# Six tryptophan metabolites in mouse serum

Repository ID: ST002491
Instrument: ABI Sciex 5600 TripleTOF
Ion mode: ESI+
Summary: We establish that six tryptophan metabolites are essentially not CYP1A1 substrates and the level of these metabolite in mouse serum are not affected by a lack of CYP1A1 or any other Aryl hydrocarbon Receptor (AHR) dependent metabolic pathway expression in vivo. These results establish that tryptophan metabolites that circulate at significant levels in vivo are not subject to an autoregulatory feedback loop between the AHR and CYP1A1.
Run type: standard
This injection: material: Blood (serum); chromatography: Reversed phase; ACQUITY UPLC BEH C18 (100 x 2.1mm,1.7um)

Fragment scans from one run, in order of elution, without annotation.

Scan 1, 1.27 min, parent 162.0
	55.9(7%)
	56.9(10%)
	57.9(5%)
	61.0(13%)
	70.1(34%)
	72.9(11%)
	73.0(100%)
	100.9(13%)
	116.1(66%)
	118.9(32%)
	133.9(17%)
	144.0(12%)
	144.1(16%)
	162.1(41%)

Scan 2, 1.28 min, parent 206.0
	187.9(100%)

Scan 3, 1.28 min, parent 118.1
	51.5(8%)
	55.9(16%)
	58.1(56%)
	58.9(5%)
	59.1(13%)
	71.9(45%)
	72.9(100%)
	89.9(15%)
	118.1(41%)

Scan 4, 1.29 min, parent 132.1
	55.9(13%)
	62.9(10%)
	71.9(26%)
	72.9(68%)
	73.9(25%)
	89.9(15%)
	90.9(100%)
	90.9(6%)
	113.9(4%)
	114.0(21%)
	131.9(5%)

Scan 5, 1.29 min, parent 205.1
	130.9(80%)
	205.2(100%)

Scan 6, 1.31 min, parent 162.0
	57.9(12%)
	61.0(31%)
	70.1(22%)
	72.9(32%)
	73.0(100%)
	84.9(35%)
	100.0(11%)
	116.1(14%)
	116.1(26%)
	118.9(83%)
	134.1(19%)
	162.1(31%)
	162.1(78%)

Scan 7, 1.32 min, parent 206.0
	79.1(100%)

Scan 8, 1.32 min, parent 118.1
	51.5(5%)
	55.9(33%)
	57.9(5%)
	58.1(41%)
	59.1(9%)
	71.9(28%)
	72.9(100%)
	89.9(27%)
	118.1(43%)

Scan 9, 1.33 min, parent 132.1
	55.9(19%)
	56.9(12%)
	56.9(5%)
	62.9(14%)
	63.0(13%)
	71.9(17%)
	72.9(33%)
	72.9(30%)
	73.9(38%)
	89.9(17%)
	90.9(100%)
	90.9(7%)
	114.0(19%)
	131.9(19%)

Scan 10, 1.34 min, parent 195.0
	70.9(91%)
	71.0(23%)
	72.9(92%)
	79.0(48%)
	151.0(66%)
	151.9(100%)

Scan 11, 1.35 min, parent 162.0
	55.9(9%)
	57.9(12%)
	70.1(15%)
	72.9(22%)
	73.0(100%)
	99.0(16%)
	102.9(24%)
	116.1(82%)
	118.9(32%)
	125.8(4%)
	162.1(38%)

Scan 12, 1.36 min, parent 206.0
	55.9(100%)
